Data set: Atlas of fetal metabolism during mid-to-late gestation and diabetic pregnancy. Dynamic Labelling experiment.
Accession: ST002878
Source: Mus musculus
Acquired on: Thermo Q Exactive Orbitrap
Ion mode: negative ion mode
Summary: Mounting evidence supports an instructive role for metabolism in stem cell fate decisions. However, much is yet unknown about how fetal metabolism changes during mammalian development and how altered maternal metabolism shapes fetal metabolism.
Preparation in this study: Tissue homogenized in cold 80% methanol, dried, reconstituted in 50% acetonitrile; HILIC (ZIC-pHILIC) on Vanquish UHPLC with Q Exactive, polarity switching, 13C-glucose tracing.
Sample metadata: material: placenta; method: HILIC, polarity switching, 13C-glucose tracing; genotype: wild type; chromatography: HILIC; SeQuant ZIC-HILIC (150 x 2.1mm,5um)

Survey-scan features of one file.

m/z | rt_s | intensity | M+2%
125.0230 | 1370 | 1.2e4 | -
113.0342 | 1373 | 1.3e5 | -
145.0506 | 1373 | 1.3e5 | -
124.0501 | 1373 | 1.3e5 | -
119.0236 | 1373 | 1.3e5 | -
824.7230 | 1373 | 1.3e5 | -
123.0549 | 1373 | 1.3e5 | -
99.0186 | 1373 | 1.2e5 | -
97.0393 | 1373 | 1.2e5 | -
164.0451 | 1373 | 1.2e5 | -
166.0604 | 1373 | 1.2e5 | -
175.0612 | 1373 | 1.1e5 | -
114.0182 | 1373 | 1.1e5 | -
96.0077 | 1373 | 1.1e5 | -
546.8227 | 1373 | 1.1e5 | -
123.0185 | 1373 | 1.1e5 | -
152.0451 | 1373 | 1.1e5 | -
146.0345 | 1373 | 1.0e5 | -
131.0350 | 1373 | 1.0e5 | -
150.0295 | 1373 | 1.0e5 | -
162.0658 | 1373 | 9.8e4 | -
139.0498 | 1373 | 9.5e4 | -
149.0454 | 1373 | 9.4e4 | -
160.0502 | 1373 | 9.3e4 | -
133.0393 | 1373 | 9.2e4 | -
127.0498 | 1373 | 8.9e4 | -
138.0294 | 1373 | 8.7e4 | -
110.0233 | 1373 | 8.5e4 | -
75.0073 | 1373 | 8.4e4 | -
112.0390 | 1373 | 8.3e4 | -
718.7589 | 1373 | 8.3e4 | -
161.0455 | 1373 | 8.0e4 | -
187.0611 | 1373 | 8.0e4 | -
140.0451 | 1373 | 7.6e4 | -
189.0769 | 1373 | 7.1e4 | -
111.0549 | 1373 | 7.1e4 | -
173.0455 | 1373 | 7.1e4 | -
178.0609 | 1373 | 6.7e4 | -
135.0549 | 1373 | 6.2e4 | -
159.0663 | 1373 | 6.1e4 | -
120.0189 | 1373 | 6.1e4 | -
151.0499 | 1373 | 6.0e4 | -
116.0240 | 1373 | 5.9e4 | -
191.0562 | 1373 | 5.9e4 | -
141.0291 | 1373 | 5.8e4 | -
138.0658 | 1373 | 5.6e4 | -
147.0662 | 1373 | 5.6e4 | -
179.0560 | 1373 | 5.6e4 | -
176.0452 | 1373 | 5.1e4 | -
202.0722 | 1373 | 5.1e4 | -
149.0342 | 1373 | 4.9e4 | -
154.0608 | 1373 | 4.7e4 | -
155.0448 | 1373 | 4.7e4 | -
162.0295 | 1373 | 4.6e4 | -
100.0390 | 1373 | 4.5e4 | -
384.8744 | 1373 | 4.5e4 | -
201.0768 | 1373 | 4.1e4 | -
193.0719 | 1373 | 4.1e4 | -
85.0029 | 1373 | 3.9e4 | -
153.0291 | 1373 | 3.9e4 | -
174.0659 | 1373 | 3.9e4 | -
94.0284 | 1373 | 3.8e4 | -
126.0182 | 1373 | 3.0e4 | -
210.0792 | 1373 | 2.7e4 | -
141.0655 | 1373 | 2.7e4 | -
112.0026 | 1373 | 2.7e4 | -
138.0546 | 1373 | 2.6e4 | -
194.0559 | 1373 | 2.6e4 | -
143.0449 | 1373 | 2.4e4 | -
218.0672 | 1373 | 2.2e4 | -
79.0288 | 1373 | 2.0e4 | -
156.0400 | 1373 | 2.0e4 | -
351.8889 | 1373 | 1.9e4 | -
474.8464 | 1373 | 1.9e4 | -
104.0240 | 1373 | 1.9e4 | -
87.0550 | 1373 | 1.9e4 | -
165.0292 | 1373 | 1.8e4 | -
124.0137 | 1373 | 1.7e4 | -
192.0402 | 1373 | 1.7e4 | -
174.0295 | 1373 | 1.5e4 | -
139.0750 | 1373 | 1.2e4 | -
118.0396 | 1377 | 1.3e5 | -
121.0505 | 1377 | 1.1e5 | -
133.0505 | 1377 | 1.1e5 | -
81.0444 | 1377 | 1.0e5 | -
72.0077 | 1377 | 9.4e4 | -
82.0397 | 1377 | 5.9e4 | -
177.0769 | 1377 | 5.2e4 | -
277.1835 | 1377 | 5.2e4 | -
115.0499 | 1377 | 5.1e4 | -
146.0709 | 1377 | 5.1e4 | -
144.0553 | 1377 | 5.1e4 | -
108.0553 | 1377 | 5.0e4 | -
90.0084 | 1377 | 3.8e4 | -
198.0771 | 1377 | 3.8e4 | -
199.0059 | 1377 | 3.8e4 | -
124.0389 | 1377 | 3.5e4 | -
180.0765 | 1377 | 3.4e4 | -
190.0722 | 1377 | 3.2e4 | -
172.0615 | 1377 | 3.1e4 | -
136.9900 | 1377 | 3.0e4 | -
186.0772 | 1377 | 2.9e4 | -
127.0386 | 1377 | 2.7e4 | -
434.8530 | 1377 | 2.7e4 | -
96.0553 | 1377 | 2.6e4 | -
154.0496 | 1377 | 2.6e4 | -
540.8177 | 1377 | 2.5e4 | -
184.0610 | 1377 | 2.3e4 | -
135.0662 | 1377 | 2.2e4 | -
165.0767 | 1377 | 2.2e4 | -
128.0702 | 1377 | 2.1e4 | -
142.0495 | 1377 | 2.1e4 | -
212.0922 | 1377 | 2.0e4 | -
155.0811 | 1377 | 1.7e4 | -
109.0281 | 1377 | 1.7e4 | -
191.0926 | 1377 | 1.6e4 | -
196.0966 | 1377 | 1.6e4 | -
164.0814 | 1377 | 1.6e4 | -
197.0809 | 1377 | 1.4e4 | -
142.0859 | 1377 | 1.2e4 | -
77.9682 | 1380 | 1.3e5 | -
319.2300 | 1380 | 1.3e5 | -
381.2017 | 1380 | 1.3e5 | -
195.9046 | 1380 | 1.2e5 | -
232.9237 | 1380 | 1.2e5 | -
96.9834 | 1380 | 1.2e5 | -
241.2162 | 1380 | 9.9e4 | -
173.9561 | 1380 | 9.8e4 | -
232.9360 | 1380 | 9.8e4 | -
291.1991 | 1380 | 9.5e4 | -
78.9654 | 1380 | 9.1e4 | -
314.8849 | 1380 | 9.1e4 | -
260.1283 | 1380 | 8.7e4 | -
299.2581 | 1380 | 7.8e4 | -
155.9455 | 1380 | 7.3e4 | -
156.9070 | 1380 | 6.3e4 | -
166.0456 | 1380 | 5.8e4 | -
167.0523 | 1380 | 5.8e4 | -
351.1913 | 1380 | 5.8e4 | -
297.2424 | 1380 | 5.3e4 | -
192.9101 | 1380 | 4.7e4 | -
118.0031 | 1380 | 4.2e4 | -
174.9532 | 1380 | 3.7e4 | -
151.0750 | 1380 | 3.2e4 | -
271.2272 | 1380 | 3.0e4 | -
253.2165 | 1380 | 2.4e4 | -
162.8921 | 1380 | 2.1e4 | -
76.9810 | 1380 | 2.0e4 | -
110.0709 | 1380 | 1.9e4 | -
207.1127 | 1380 | 1.3e4 | -
133.0644 | 1383 | 1.2e5 | -
139.9367 | 1383 | 1.1e5 | -
207.1379 | 1383 | 1.1e5 | -
176.9403 | 1383 | 9.3e4 | -
96.9681 | 1383 | 8.9e4 | -
186.1121 | 1383 | 7.5e4 | -
253.1436 | 1383 | 6.7e4 | -
111.9360 | 1383 | 6.5e4 | -
94.9824 | 1383 | 4.8e4 | -
168.0567 | 1383 | 4.2e4 | -
78.9576 | 1383 | 3.8e4 | -
306.9715 | 1383 | 3.0e4 | -
288.0694 | 1383 | 2.0e4 | -
355.0969 | 1383 | 1.8e4 | -
114.9348 | 1387 | 1.3e5 | -
116.9328 | 1387 | 5.3e4 | -
108.0203 | 1387 | 4.3e4 | -
236.1645 | 1387 | 3.9e4 | -
126.9035 | 1387 | 3.6e4 | -
141.9363 | 1387 | 3.4e4 | -
94.9829 | 1387 | 2.9e4 | -
329.2869 | 1387 | 2.5e4 | -
163.0386 | 1387 | 1.9e4 | -
254.2480 | 1390 | 5.2e4 | -
167.1176 | 1390 | 2.1e4 | -
275.0904 | 1390 | 1.9e4 | -
262.1441 | 1390 | 1.2e4 | -
183.0801 | 1393 | 2.8e4 | -
332.8999 | 1393 | 1.2e4 | -
280.9414 | 1393 | 1.0e4 | -
372.8920 | 1397 | 2.5e4 | -
438.8637 | 1397 | 1.4e4 | -
478.8561 | 1397 | 1.1e4 | -
193.0970 | 1397 | 1.0e4 | -
224.0819 | 1400 | 2.1e4 | -
131.0346 | 1400 | 1.2e4 | -
391.8661 | 1400 | 8.7e3 | -
118.0495 | 1400 | 7.7e3 | -
166.0472 | 1403 | 2.0e4 | -
133.9903 | 1403 | 1.3e4 | -
101.9794 | 1403 | 7.6e3 | -
120.0440 | 1407 | 7.4e3 | -
136.0389 | 1407 | 6.9e3 | -
229.0708 | 1410 | 1.0e4 | -
156.8934 | 1414 | 1.2e4 | -
237.0903 | 1414 | 7.3e3 | -
164.8941 | 1414 | 7.0e3 | -
166.0166 | 1417 | 1.4e4 | -
124.0390 | 1417 | 7.6e3 | -
314.8992 | 1417 | 6.7e3 | -
342.1336 | 1421 | 9.9e3 | -
840.6974 | 1421 | 8.7e3 | -
131.0348 | 1424 | 1.7e4 | -
152.9849 | 1424 | 7.0e3 | -
241.1437 | 1428 | 8.5e3 | -
261.1124 | 1428 | 8.2e3 | -
129.9988 | 1428 | 6.7e3 | -
327.1624 | 1428 | 6.6e3 | -
221.1173 | 1428 | 6.4e3 | -
188.0916 | 1428 | 6.3e3 | -
180.0323 | 1431 | 7.8e4 | -
152.0372 | 1431 | 2.2e4 | -
308.9719 | 1431 | 1.7e4 | -
215.0914 | 1431 | 1.2e4 | -
146.0345 | 1431 | 1.1e4 | -
243.0864 | 1431 | 9.7e3 | -
116.9194 | 1431 | 9.7e3 | -
341.1779 | 1431 | 8.9e3 | -
184.9367 | 1431 | 8.8e3 | -
122.9743 | 1431 | 8.8e3 | -
215.0550 | 1431 | 8.0e3 | -
110.0427 | 1431 | 7.2e3 | -
151.0499 | 1431 | 7.1e3 | -
183.0653 | 1431 | 6.6e3 | -
184.0603 | 1431 | 6.3e3 | -
403.0284 | 1434 | 2.1e4 | -
94.9823 | 1434 | 9.7e3 | -
181.0605 | 1438 | 8.2e3 | -
145.0856 | 1438 | 7.4e3 | -
405.0288 | 1441 | 1.8e4 | -
115.0499 | 1441 | 7.7e3 | -
197.0919 | 1441 | 7.4e3 | -
152.0450 | 1441 | 6.4e3 | -
124.0059 | 1445 | 1.6e4 | -
135.0662 | 1445 | 1.1e4 | -
121.0645 | 1445 | 6.7e3 | -
155.0893 | 1448 | 1.2e4 | -
131.0343 | 1448 | 9.3e3 | -
100.0026 | 1448 | 7.6e3 | -
239.1286 | 1448 | 7.4e3 | -
197.1534 | 1448 | 7.3e3 | -
442.8633 | 1448 | 6.7e3 | -
97.0280 | 1448 | 6.4e3 | -
166.0452 | 1452 | 2.0e4 | -
248.9724 | 1452 | 1.4e4 | -
155.0335 | 1452 | 1.2e4 | -
94.9822 | 1452 | 9.9e3 | -
135.9481 | 1455 | 9.1e3 | -
136.0390 | 1455 | 7.6e3 | -
241.1798 | 1455 | 7.5e3 | -
293.8979 | 1455 | 6.5e3 | -
208.0413 | 1455 | 6.4e3 | -
108.0202 | 1459 | 1.6e4 | -
275.0915 | 1459 | 7.9e3 | -
131.0348 | 1462 | 1.2e4 | -
251.1645 | 1462 | 7.6e3 | -
183.1377 | 1462 | 7.5e3 | -
135.9695 | 1462 | 7.2e3 | -
224.0918 | 1466 | 1.2e4 | -
159.1012 | 1466 | 9.5e3 | -
138.0658 | 1466 | 9.5e3 | -
194.1174 | 1469 | 9.4e3 | -
436.1631 | 1469 | 8.5e3 | -
327.1626 | 1469 | 8.3e3 | -
154.0608 | 1469 | 7.3e3 | -
186.0767 | 1473 | 9.8e3 | -
177.0769 | 1473 | 7.4e3 | -
277.1436 | 1473 | 7.2e3 | -
188.0916 | 1473 | 7.0e3 | -
486.9894 | 1480 | 1.0e4 | -
211.1076 | 1480 | 8.9e3 | -
115.0498 | 1480 | 6.8e3 | -
330.1702 | 1483 | 1.3e4 | -
646.7822 | 1483 | 9.6e3 | -
100.0026 | 1483 | 8.4e3 | -
403.1835 | 1483 | 8.0e3 | -
130.0940 | 1487 | 8.0e3 | -
221.1172 | 1487 | 7.5e3 | -
239.1284 | 1487 | 6.9e3 | -
94.9824 | 1490 | 9.3e3 | -
254.1025 | 1493 | 8.6e3 | -
108.0440 | 1493 | 7.5e3 | -
381.0255 | 1497 | 1.1e4 | -
123.0185 | 1500 | 9.6e3 | -
293.1499 | 1500 | 8.6e3 | -
139.0385 | 1500 | 7.5e3 | -
121.0645 | 1500 | 7.2e3 | -
215.1641 | 1504 | 8.5e3 | -
218.0901 | 1504 | 8.3e3 | -
327.1624 | 1504 | 7.3e3 | -
129.9988 | 1507 | 8.7e3 | -
421.0180 | 1507 | 8.6e3 | -
71.0124 | 1507 | 8.3e3 | -
331.8927 | 1507 | 7.7e3 | -
184.0604 | 1507 | 7.1e3 | -
327.1792 | 1511 | 9.7e3 | -
133.0393 | 1511 | 9.1e3 | -
135.0549 | 1511 | 8.5e3 | -
180.9881 | 1511 | 8.0e3 | -
275.0914 | 1511 | 6.7e3 | -
145.0856 | 1514 | 1.0e4 | -
281.1498 | 1514 | 8.8e3 | -
154.0495 | 1514 | 8.1e3 | -
315.0540 | 1514 | 8.0e3 | -
316.1391 | 1514 | 7.0e3 | -
196.0239 | 1514 | 6.9e3 | -
227.1278 | 1521 | 9.3e3 | -
173.1170 | 1524 | 1.1e4 | -
168.0652 | 1524 | 7.5e3 | -
166.0457 | 1528 | 2.0e4 | -
325.1549 | 1528 | 1.0e4 | -
767.7498 | 1528 | 8.3e3 | -
116.0339 | 1528 | 7.6e3 | -
166.0626 | 1531 | 8.2e3 | -
172.0604 | 1531 | 7.1e3 | -
420.1683 | 1534 | 8.6e3 | -
359.8695 | 1534 | 7.4e3 | -
121.0645 | 1538 | 6.8e3 | -
166.0461 | 1545 | 2.2e4 | -
668.7620 | 1545 | 8.1e3 | -
257.2385 | 1545 | 8.0e3 | -
196.0637 | 1545 | 7.2e3 | -
293.8978 | 1548 | 8.8e3 | -
562.7969 | 1551 | 1.1e4 | -
266.1505 | 1551 | 1.0e4 | -
197.0919 | 1558 | 8.6e3 | -
382.2055 | 1558 | 7.7e3 | -
146.0709 | 1565 | 8.4e3 | -
129.9988 | 1565 | 7.9e3 | -
109.9845 | 1565 | 7.2e3 | -
208.0415 | 1569 | 8.5e3 | -
341.1780 | 1572 | 1.0e4 | -
121.0645 | 1572 | 7.7e3 | -
628.7683 | 1579 | 1.2e4 | -
852.7065 | 1579 | 9.4e3 | -
231.0410 | 1579 | 9.3e3 | -
251.1643 | 1583 | 7.8e3 | -
162.9651 | 1586 | 1.4e4 | -
734.7333 | 1586 | 8.5e3 | -
813.2800 | 1589 | 1.1e4 | -
172.0604 | 1589 | 7.8e3 | -
71.0124 | 1593 | 8.2e3 | -
746.7422 | 1596 | 1.0e4 | -
187.1327 | 1596 | 9.0e3 | -
241.0710 | 1600 | 1.4e4 | -
225.0758 | 1600 | 1.2e4 | -
259.1057 | 1600 | 1.1e4 | -
181.0857 | 1600 | 9.5e3 | -
532.9382 | 1600 | 8.3e3 | -
866.2620 | 1603 | 1.4e4 | -
95.0236 | 1603 | 1.2e4 | -
162.9657 | 1607 | 1.4e4 | -
661.7880 | 1607 | 1.2e4 | -
185.9632 | 1607 | 8.9e3 | -
201.1120 | 1607 | 8.6e3 | -
142.9224 | 1613 | 1.2e4 | -
207.1378 | 1613 | 8.1e3 | -
122.9705 | 1617 | 1.6e4 | -
162.9651 | 1620 | 1.7e4 | -
234.1570 | 1624 | 1.1e4 | -
109.0281 | 1624 | 8.5e3 | -
886.2583 | 1627 | 1.4e4 | -
796.2368 | 1637 | 1.1e4 | -
88.0389 | 1641 | 9.6e3 | -
100.9876 | 1641 | 9.2e3 | -
71.0124 | 1641 | 8.8e3 | -
105.0543 | 1645 | 1.1e4 | -
653.7902 | 1645 | 8.8e3 | -
799.7247 | 1651 | 1.2e4 | -
96.9587 | 1651 | 1.1e4 | -
922.1977 | 1655 | 9.9e3 | -
159.1012 | 1658 | 1.0e4 | -
185.9633 | 1661 | 8.8e3 | -
